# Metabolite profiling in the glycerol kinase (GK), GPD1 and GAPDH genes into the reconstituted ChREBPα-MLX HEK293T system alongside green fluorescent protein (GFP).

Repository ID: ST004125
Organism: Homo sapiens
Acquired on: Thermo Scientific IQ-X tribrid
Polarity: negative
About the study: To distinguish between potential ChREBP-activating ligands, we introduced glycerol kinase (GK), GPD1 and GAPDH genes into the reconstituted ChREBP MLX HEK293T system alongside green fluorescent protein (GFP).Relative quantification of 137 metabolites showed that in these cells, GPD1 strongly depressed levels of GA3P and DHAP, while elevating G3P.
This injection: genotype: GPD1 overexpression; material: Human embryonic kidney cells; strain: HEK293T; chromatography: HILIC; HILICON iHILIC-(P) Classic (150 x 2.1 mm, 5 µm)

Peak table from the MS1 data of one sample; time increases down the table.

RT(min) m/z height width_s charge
10.16 269.950 2.6e4 8 -
10.16 542.886 2.4e4 13 1
10.16 735.929 2.4e4 8 -
10.16 602.907 2.3e4 13 1
10.16 526.912 2.0e4 11 1
10.16 253.463 1.7e4 9 2
10.16 270.949 1.4e4 8 -
10.18 520.915 4.6e4 11 1
10.18 512.922 2.3e4 8 2
10.18 96.977 1.6e4 14 -
10.18 323.028 1.4e4 16 -
10.18 523.909 1.4e4 8 -
10.18 463.986 1.3e4 8 -
10.21 175.025 3.4e4 8 -
10.21 262.057 1.5e4 9 -
10.26 205.035 1.3e5 8 1
10.26 372.971 2.3e4 13 1
10.29 773.197 2.1e4 8 1
10.29 124.007 1.6e4 11 -
10.32 303.458 3.8e4 8 2
10.32 585.954 1.9e4 8 -
10.32 607.924 1.8e4 8 -
10.34 386.033 2.1e4 8 -
10.34 194.906 1.8e4 14 -
10.37 134.895 3.6e4 14 -
10.37 131.035 3.2e4 93 -
10.37 96.977 2.1e4 16 -
10.39 161.009 9.1e4 6 -
10.39 73.029 4.1e4 9 -
10.39 99.009 2.4e4 16 -
10.45 191.024 9.7e4 16 1
10.45 304.078 5.7e4 10 -
10.45 376.944 3.7e4 16 -
10.45 286.068 2.1e4 10 -
10.45 716.940 1.4e4 8 -
10.47 154.998 7.2e4 10 1
10.47 678.984 3.6e4 10 1
10.47 360.970 1.9e4 21 -
10.47 821.973 1.9e4 8 -
10.47 169.492 1.8e4 10 2
10.47 173.013 1.4e4 10 -
10.47 843.943 1.4e4 8 -
10.50 503.946 1.9e5 10 1
10.50 272.972 1.1e5 8 2
10.50 402.011 5.5e4 8 1
10.50 252.469 5.5e4 10 2
10.50 281.480 3.5e4 10 2
10.50 421.467 3.5e4 8 2
10.50 492.962 3.0e4 6 -
10.50 546.952 2.8e4 10 -
10.50 264.975 2.4e4 8 2
10.50 521.957 2.2e4 8 1
10.50 110.036 2.1e4 11 -
10.50 259.022 1.9e4 11 -
10.50 273.972 1.6e4 8 -
10.50 563.967 1.6e4 10 -
10.53 519.932 2.3e4 11 -
10.53 170.046 2.0e4 11 -
10.55 126.056 7.5e4 11 1
10.55 82.066 3.0e4 9 -
10.55 264.952 2.5e4 9 -
10.55 230.013 1.7e4 9 -
10.55 160.044 1.5e4 10 -
10.58 126.031 4.4e4 32 -
10.61 306.076 2.3e5 11 1
10.61 422.087 2.1e5 8 1
10.63 210.540 2.5e4 8 -
10.63 136.892 2.2e4 22 -
10.66 368.999 1.3e5 10 1
10.66 134.895 6.4e4 22 -
10.66 96.960 4.2e4 9 -
10.66 183.996 3.7e4 10 -
10.66 174.041 3.7e4 8 -
10.66 217.016 1.8e4 8 -
10.66 305.069 1.4e4 9 -
10.69 133.014 2.1e5 11 1
10.69 101.024 1.4e5 30 -
10.69 147.030 8.0e4 11 1
10.69 124.007 7.0e4 8 -
10.69 171.006 4.9e4 9 -
10.69 611.144 3.5e4 9 1
10.69 221.060 3.1e4 9 -
10.69 263.475 2.6e4 9 -
10.71 129.019 1.6e5 11 -
10.71 115.004 5.3e4 19 -
10.71 138.941 1.4e4 17 -
10.74 80.965 6.7e4 41 -
10.74 143.035 2.6e4 229 -
10.76 113.024 4.9e4 67 -
10.76 616.982 3.8e4 8 1
10.76 402.995 3.1e4 11 1
10.76 289.010 2.5e4 9 -
10.76 601.008 2.1e4 9 -
10.76 638.963 1.5e4 8 -
10.76 654.938 1.4e4 8 -
10.79 237.007 1.7e5 8 1
10.79 120.996 1.6e4 8 -
10.79 176.843 1.6e4 21 -
10.79 103.999 1.4e4 24 -
10.82 96.977 2.3e4 21 -
10.82 131.994 1.9e4 8 -
10.84 404.131 1.7e4 8 -
10.87 171.030 1.6e5 11 1
10.87 127.040 7.9e4 14 1
10.87 89.022 2.8e4 10 -
10.87 99.009 2.2e4 40 -
10.90 272.992 2.0e4 10 -
10.90 390.115 1.7e4 10 -
10.90 482.038 1.7e4 8 -
10.90 208.535 1.4e4 6 -
10.92 388.944 6.6e4 10 -
10.92 132.030 2.7e4 10 -
10.92 175.036 2.2e4 8 -
10.95 442.017 8.6e4 8 1
10.95 532.968 6.7e4 8 2
10.95 559.937 4.7e4 11 1
10.95 272.472 4.5e4 8 2
10.95 74.994 3.0e4 19 1
10.95 603.973 2.4e4 8 1
10.95 544.454 2.3e4 8 1
10.95 463.986 2.1e4 8 -
10.95 551.945 2.0e4 8 2
10.95 641.929 1.8e4 10 1
10.95 116.900 1.5e4 51 -
10.95 565.934 1.5e4 11 1
10.98 581.909 3.3e4 11 1
10.98 562.931 1.7e4 10 1
10.98 586.958 1.4e4 10 -
11.00 246.062 2.3e4 10 -
11.03 549.050 1.6e4 10 -
11.06 201.135 3.8e4 13 -
11.08 133.014 1.1e5 14 -
11.08 195.906 2.8e4 32 1
11.08 174.041 2.5e4 14 -
11.11 124.007 6.1e4 10 -
11.11 126.031 5.2e4 32 -
11.11 272.883 2.8e4 34 -
11.11 221.060 1.6e4 16 -
11.14 194.906 1.8e5 34 -
11.14 176.843 2.1e4 16 -
11.14 178.843 1.5e4 16 -
11.16 134.047 1.8e5 10 -
11.16 208.934 5.8e4 29 -
11.16 97.029 2.2e4 228 -
11.16 286.912 1.4e4 22 -
11.22 98.967 1.2e5 54 -
11.22 102.020 8.9e4 87 -
11.22 140.996 1.9e4 364 -
11.22 123.902 1.6e4 145 -
11.24 90.028 1.4e5 188 -
11.24 121.041 1.2e5 128 -
11.24 210.931 2.2e4 29 -
11.27 76.970 1.8e5 62 -
11.27 165.019 6.4e4 35 -
11.27 94.993 5.8e4 37 -
11.27 96.977 2.7e4 29 -
11.27 232.924 1.8e4 29 -
11.30 209.009 1.4e4 10 -
11.32 172.958 9.0e4 27 -
11.35 112.937 1.3e5 8 -
11.38 74.025 2.3e5 256 -
11.38 116.959 1.9e5 64 -
11.38 124.007 9.9e4 6 -
11.38 95.980 4.7e4 256 -
11.38 138.941 2.1e4 30 -
11.40 132.868 1.9e4 14 -
11.40 134.865 1.5e4 13 -
11.43 126.031 5.5e4 27 -
11.46 116.928 9.1e4 35 -
11.46 154.947 2.4e4 27 -
11.46 220.887 1.9e4 29 -
11.48 101.024 1.4e5 13 -
11.48 96.977 2.8e4 19 -
11.48 170.997 1.8e4 34 -
11.51 131.082 1.4e5 8 1
11.51 473.038 5.6e4 8 1
11.51 204.035 3.1e4 8 -
11.54 236.016 4.0e4 8 -
11.56 129.019 2.1e4 24 -
11.59 701.067 1.6e4 11 -
11.59 144.030 1.5e4 371 -
11.61 216.051 2.2e5 8 1
11.61 128.527 1.8e5 6 -
11.61 146.046 1.7e5 9 1
11.61 110.025 1.3e5 11 1
11.61 641.131 1.2e5 8 1
11.61 679.087 1.2e5 8 1
11.61 172.061 8.2e4 8 1
11.61 284.041 7.3e4 9 1
11.61 173.009 6.8e4 9 1
11.61 102.056 6.6e4 258 -
11.61 137.533 5.8e4 8 -
11.61 419.987 4.5e4 11 1
11.61 150.522 3.8e4 8 -
11.61 80.015 3.7e4 9 -
11.61 196.061 3.4e4 8 -
11.61 75.513 3.1e4 9 -
11.61 107.522 2.8e4 8 -
11.61 424.036 2.3e4 9 -
11.61 129.029 2.0e4 8 -
11.61 210.992 1.8e4 6 -
11.61 258.062 1.7e4 8 -
11.61 129.517 1.6e4 8 -
11.61 116.900 1.6e4 35 -
11.61 128.072 1.5e4 30 -
11.64 358.018 1.1e5 11 1
11.64 342.044 7.6e4 11 1
11.64 663.112 7.4e4 8 1
11.64 302.072 4.4e4 11 -
11.64 320.084 4.3e4 11 -
11.64 80.017 2.8e4 9 -
11.64 302.067 2.6e4 11 -
11.64 75.514 2.4e4 11 -
11.64 380.029 2.2e4 9 -
11.64 586.217 1.8e4 8 1
11.64 320.033 1.7e4 9 -
11.66 717.043 1.7e4 11 1
11.72 133.014 8.0e4 11 -
11.72 174.041 2.9e4 6 -
11.74 99.009 1.4e4 25 -
11.80 98.967 1.1e5 158 -
11.80 124.007 6.2e4 10 -
11.80 505.988 3.0e4 17 -
11.80 71.014 2.1e4 254 -
11.80 116.900 1.4e4 16 -
11.82 102.020 8.7e4 6 -
11.85 172.958 9.0e4 39 -
11.85 126.031 5.6e4 19 -
11.85 99.009 1.5e4 6 -
11.88 112.986 1.2e5 24 -
11.88 103.040 1.5e4 295 -
11.88 133.052 1.5e4 352 -
11.90 124.007 6.8e4 10 -
11.90 96.977 2.7e4 18 -
11.90 215.032 1.4e4 18 -
11.96 121.041 1.1e5 173 -
11.96 91.040 3.7e4 258 -
11.96 99.009 1.7e4 23 -
11.98 505.980 2.4e4 6 -
11.98 159.114 2.1e4 14 -
11.98 283.264 1.9e4 286 -
12.01 102.019 8.3e4 23 1
12.01 232.924 1.6e4 40 -
12.01 252.486 1.5e4 10 -
12.04 91.022 1.9e4 277 -
12.06 101.024 1.5e5 180 -
12.06 255.233 3.8e4 366 -
12.09 112.985 1.2e5 16 -
12.14 101.061 2.3e4 259 -
12.14 522.103 1.5e4 10 -
12.17 100.040 4.5e4 248 -
12.20 166.054 2.6e4 283 -
12.20 220.887 2.0e4 50 -
12.20 224.165 1.4e4 37 -
12.25 96.977 2.7e4 54 -
12.31 112.985 1.2e5 11 1
12.33 116.928 9.7e4 48 -
12.33 485.198 1.4e4 13 1
12.33 235.953 1.4e4 13 -
12.36 272.883 4.0e4 11 -
12.36 195.906 3.9e4 11 -
12.39 118.942 2.2e5 10 1
12.39 111.009 1.0e5 6 -
12.39 265.148 5.6e4 180 1
12.39 276.847 5.5e4 10 -
12.39 158.925 4.2e4 10 -
12.39 260.873 2.5e4 10 -
12.39 298.829 1.9e4 10 -
12.39 314.803 1.5e4 10 -
12.41 208.934 5.3e4 47 -
12.41 210.931 2.0e4 47 -
12.47 112.985 1.1e5 97 -
12.52 89.022 3.1e4 85 -
12.52 170.997 2.1e4 61 -
12.55 293.176 1.3e4 38 -
12.57 319.063 4.3e4 16 -
12.57 329.159 3.4e4 14 1
12.57 309.170 1.6e4 46 -
12.60 313.185 5.6e4 14 1
12.60 146.095 2.7e4 13 -
12.62 169.098 5.7e4 19 1
12.62 145.103 5.7e4 13 1
12.62 224.165 2.3e4 138 -
12.65 237.124 4.7e4 100 1
12.65 154.062 1.7e4 48 -
12.65 258.171 1.5e4 21 -
12.65 308.186 1.4e4 50 -
12.68 124.007 2.9e4 11 -
12.70 126.031 5.8e4 54 -
12.78 239.140 1.9e4 180 -
12.81 318.858 7.4e4 10 -
12.81 158.925 4.8e4 10 -
12.81 208.934 1.9e4 86 -
12.81 123.056 1.8e4 259 -
12.84 194.906 9.9e4 84 -
12.84 82.030 5.0e4 256 -
12.84 134.894 2.7e4 93 -
12.84 195.906 1.4e4 57 -
12.86 272.883 1.3e4 16 -
12.92 131.082 1.1e5 6 -
12.92 124.040 3.8e4 230 1
12.97 102.020 8.2e4 85 -
12.97 195.086 1.9e4 14 -
13.00 91.030 4.7e4 256 -
13.00 211.060 3.0e4 14 -
13.02 87.045 1.9e4 261 -
13.02 136.051 1.7e4 59 -
13.05 99.009 1.8e4 53 -
13.10 122.025 3.0e4 258 -
13.10 154.947 2.4e4 131 -
13.18 94.993 1.4e5 183 -
13.18 116.035 4.7e4 372 -
13.21 126.031 6.3e4 19 -
13.21 123.045 2.0e4 283 -
13.21 94.983 2.0e4 183 -
13.27 187.120 2.9e4 13 -
13.29 93.034 2.7e4 259 -
13.29 99.009 1.8e4 15 -
13.29 172.970 1.3e4 124 -
13.32 80.965 1.1e5 186 -
13.32 106.041 5.1e4 156 -
13.43 96.977 2.4e4 18 -
13.46 109.041 7.9e4 148 -
13.46 107.025 1.7e4 127 -
13.46 92.025 1.7e4 143 -
13.46 134.036 1.5e4 141 -
13.46 148.051 1.3e4 140 -
13.48 126.031 6.3e4 29 -
13.48 137.035 2.0e4 178 -
13.48 108.020 1.4e4 124 -
13.51 114.020 3.8e4 188 -
13.51 122.036 2.3e4 125 -
13.51 398.824 2.0e4 10 -
13.51 155.046 1.4e4 226 -
13.54 178.843 1.8e4 128 -
13.56 89.027 3.6e4 87 -
13.59 94.030 2.7e4 253 -
13.59 99.009 1.8e4 20 -
13.65 83.025 6.6e4 127 -
13.65 85.004 5.6e4 188 -
13.65 113.036 3.5e4 178 -
13.65 125.035 3.3e4 148 -
13.65 72.009 1.7e4 185 -
13.67 89.027 7.2e4 85 -
13.73 115.040 3.2e4 298 1
13.76 96.977 2.5e4 20 -
13.78 96.009 8.0e4 259 1
13.78 95.025 4.2e4 177 -
13.78 97.041 3.3e4 186 -
13.78 84.009 2.0e4 251 -
13.78 99.009 1.9e4 7 -
13.81 75.009 4.7e4 188 -
13.81 89.028 1.8e4 72 -
13.81 112.999 1.7e4 258 -
13.86 102.019 7.6e4 20 -
13.95 126.031 6.0e4 26 -
14.03 96.977 2.5e4 23 -
14.06 102.019 7.2e4 13 -
14.06 248.973 5.1e4 314 -
14.06 99.009 1.9e4 28 -
14.06 120.972 1.6e4 185 -
14.08 112.985 9.8e4 46 -
14.11 121.029 8.0e4 258 -
14.11 124.040 3.7e4 26 -
14.14 98.967 9.3e4 34 -
14.17 111.020 8.2e4 256 -
14.17 127.015 4.0e4 261 -
14.22 100.004 2.9e4 124 -
14.22 96.977 2.1e4 10 -
14.25 176.843 2.5e4 128 -
14.25 140.046 1.9e4 256 -
14.25 180.840 1.5e4 127 -
14.27 148.040 3.4e4 172 -
14.30 270.812 7.2e4 130 -
14.33 100.040 4.1e4 7 -
14.33 198.905 1.3e4 120 -
14.36 102.019 7.2e4 13 -
14.41 126.905 1.7e5 141 -
14.41 86.025 4.7e4 144 -
14.41 96.977 2.1e4 12 -
14.41 236.861 1.8e4 98 -
14.44 100.040 4.2e4 26 -
14.47 124.040 3.5e4 10 -
14.47 94.983 1.6e4 38 -
14.49 126.031 5.2e4 8 -
14.49 72.993 1.5e4 122 -
14.52 88.040 2.4e5 25 -
14.55 99.009 1.6e4 8 -
14.57 253.809 3.2e4 79 -
14.57 295.807 2.3e4 124 -
14.60 76.988 1.2e5 77 -
14.60 86.025 4.5e4 15 -
14.60 73.017 3.8e4 84 -
14.60 99.020 3.4e4 144 -
14.60 118.958 1.6e4 254 -
14.63 116.959 2.0e5 191 -
14.63 160.949 4.3e4 189 -
14.63 72.970 2.7e4 251 -
14.63 220.887 2.5e4 103 -
14.66 260.879 1.6e4 13 -
